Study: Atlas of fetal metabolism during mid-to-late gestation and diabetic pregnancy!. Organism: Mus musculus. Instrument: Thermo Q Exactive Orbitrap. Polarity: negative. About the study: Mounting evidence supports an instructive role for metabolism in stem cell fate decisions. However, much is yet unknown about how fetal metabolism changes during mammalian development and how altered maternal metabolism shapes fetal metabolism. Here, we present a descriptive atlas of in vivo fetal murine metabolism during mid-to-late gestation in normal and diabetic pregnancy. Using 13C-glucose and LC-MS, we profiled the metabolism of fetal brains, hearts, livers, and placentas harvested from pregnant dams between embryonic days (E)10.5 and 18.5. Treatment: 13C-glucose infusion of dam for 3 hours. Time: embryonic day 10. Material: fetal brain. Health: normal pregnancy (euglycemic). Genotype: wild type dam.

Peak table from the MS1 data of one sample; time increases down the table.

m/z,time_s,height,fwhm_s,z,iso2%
171.040,305,1.3e4,58,-,-
208.019,305,1.2e4,13,-,-
324.004,305,1.1e4,13,-,-
253.080,305,8.3e3,19,-,-
203.066,308,8.9e4,26,1,-
236.004,308,4.4e4,42,-,-
145.997,308,3.3e4,26,-,-
414.169,308,2.9e4,23,-,-
140.985,308,2.7e4,77,-,-
155.034,308,2.6e4,23,-,-
253.031,308,1.8e4,23,-,-
283.077,308,1.7e4,13,-,-
317.994,308,1.6e4,19,-,-
176.001,308,1.5e4,16,-,-
179.020,308,1.4e4,16,-,-
112.039,308,1.2e4,35,-,-
147.042,308,1.2e4,13,-,-
154.050,308,1.1e4,23,-,-
140.964,308,1.0e4,16,-,-
297.242,308,8.7e3,19,-,-
126.904,311,1.4e5,19,-,-
182.896,311,9.0e4,29,-,-
183.028,311,8.4e4,58,-,-
337.043,311,8.3e4,29,1,21
189.039,311,5.2e4,23,-,-
284.015,311,4.7e4,19,-,-
338.072,311,4.3e4,19,-,-
182.934,311,4.3e4,10,-,-
136.039,311,3.0e4,29,-,-
95.004,311,2.6e4,78,-,-
182.979,311,2.3e4,155,-,-
298.955,311,1.7e4,13,-,-
340.053,311,1.4e4,26,-,-
261.072,311,1.1e4,16,-,-
102.018,314,5.3e4,42,-,-
155.045,314,5.1e4,35,-,-
368.072,314,2.4e4,16,-,-
229.107,314,2.1e4,39,-,-
129.999,314,1.8e4,221,-,-
316.116,314,1.7e4,13,-,-
